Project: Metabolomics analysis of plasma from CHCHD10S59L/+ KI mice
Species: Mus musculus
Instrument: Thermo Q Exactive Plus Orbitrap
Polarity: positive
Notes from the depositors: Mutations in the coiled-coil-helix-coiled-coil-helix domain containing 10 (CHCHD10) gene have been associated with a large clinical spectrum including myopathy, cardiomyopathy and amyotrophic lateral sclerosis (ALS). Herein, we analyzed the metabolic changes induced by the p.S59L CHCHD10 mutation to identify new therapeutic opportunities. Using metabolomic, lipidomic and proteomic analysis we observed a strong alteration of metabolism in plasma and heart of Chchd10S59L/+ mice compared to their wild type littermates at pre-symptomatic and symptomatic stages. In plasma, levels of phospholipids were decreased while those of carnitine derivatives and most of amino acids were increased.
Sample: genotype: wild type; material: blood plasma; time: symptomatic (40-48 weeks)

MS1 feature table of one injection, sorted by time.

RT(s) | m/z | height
73 | 189.128 | 1.1e6
73 | 400.234 | 1.0e6
73 | 72.045 | 1.4e6
73 | 307.191 | 1.0e6
73 | 121.065 | 1.0e6
73 | 289.180 | 1.0e6
73 | 277.181 | 9.6e5
73 | 225.149 | 8.9e5
74 | 380.353 | 1.8e6
74 | 71.086 | 1.7e6
74 | 357.207 | 1.4e6
74 | 136.084 | 1.3e6
74 | 591.584 | 8.7e5
74 | 111.117 | 8.7e5
74 | 282.898 | 7.3e5
74 | 192.139 | 1.8e6
74 | 353.270 | 1.7e6
74 | 659.522 | 1.7e6
74 | 59.037 | 1.6e6
74 | 177.164 | 1.5e6
74 | 382.205 | 1.3e6
74 | 335.295 | 1.2e6
74 | 539.551 | 1.1e6
74 | 319.300 | 9.7e5
74 | 164.152 | 9.5e5
74 | 249.170 | 1.6e6
74 | 165.164 | 1.6e6
74 | 408.239 | 1.4e6
74 | 86.061 | 1.4e6
74 | 191.180 | 1.3e6
74 | 151.148 | 1.2e6
74 | 351.254 | 1.2e6
74 | 271.284 | 1.1e6
74 | 356.317 | 1.0e6
74 | 355.191 | 8.6e5
74 | 207.175 | 8.4e5
74 | 83.050 | 7.8e5
74 | 70.695 | 5.7e5
74 | 97.065 | 1.8e6
74 | 270.280 | 1.8e6
74 | 72.045 | 1.8e6
74 | 210.186 | 1.7e6
74 | 79.055 | 1.6e6
74 | 535.521 | 1.2e6
74 | 60.045 | 1.1e6
74 | 80.050 | 1.0e6
74 | 143.107 | 1.0e6
74 | 281.903 | 6.9e5
74 | 106.074 | 6.5e5
74 | 133.065 | 6.1e5
74 | 85.102 | 6.1e5
75 | 167.143 | 1.5e6
75 | 127.112 | 1.4e6
75 | 368.317 | 1.4e6
75 | 511.520 | 1.2e6
75 | 71.085 | 9.5e5
75 | 71.050 | 8.3e5
75 | 348.291 | 8.0e5
75 | 65.039 | 7.7e5
75 | 94.074 | 6.5e5
75 | 373.202 | 1.7e6
75 | 368.244 | 1.7e6
75 | 468.390 | 1.7e6
75 | 367.249 | 1.7e6
75 | 375.323 | 1.6e6
75 | 312.290 | 1.1e6
75 | 224.201 | 1.0e6
75 | 189.164 | 9.7e5
75 | 325.322 | 9.5e5
75 | 367.212 | 1.5e6
75 | 308.296 | 1.4e6
75 | 415.322 | 1.2e6
75 | 179.180 | 1.2e6
75 | 195.175 | 1.1e6
75 | 213.149 | 7.6e5
75 | 350.306 | 1.7e6
75 | 682.446 | 1.4e6
75 | 322.275 | 1.3e6
75 | 338.270 | 1.3e6
75 | 265.217 | 1.2e6
75 | 107.050 | 1.1e6
75 | 237.149 | 9.9e5
75 | 225.197 | 8.9e5
75 | 459.279 | 8.7e5
75 | 375.217 | 8.3e5
76 | 235.091 | 1.7e6
76 | 97.065 | 1.5e6
76 | 72.285 | 1.0e6
76 | 328.285 | 9.7e5
76 | 151.097 | 9.6e5
76 | 369.265 | 9.4e5
76 | 74.061 | 9.2e5
76 | 336.312 | 7.1e5
76 | 83.086 | 1.8e6
76 | 334.215 | 1.7e6
76 | 316.225 | 1.3e6
76 | 219.211 | 1.3e6
76 | 424.234 | 1.2e6
76 | 319.285 | 1.2e6
76 | 254.103 | 1.0e6
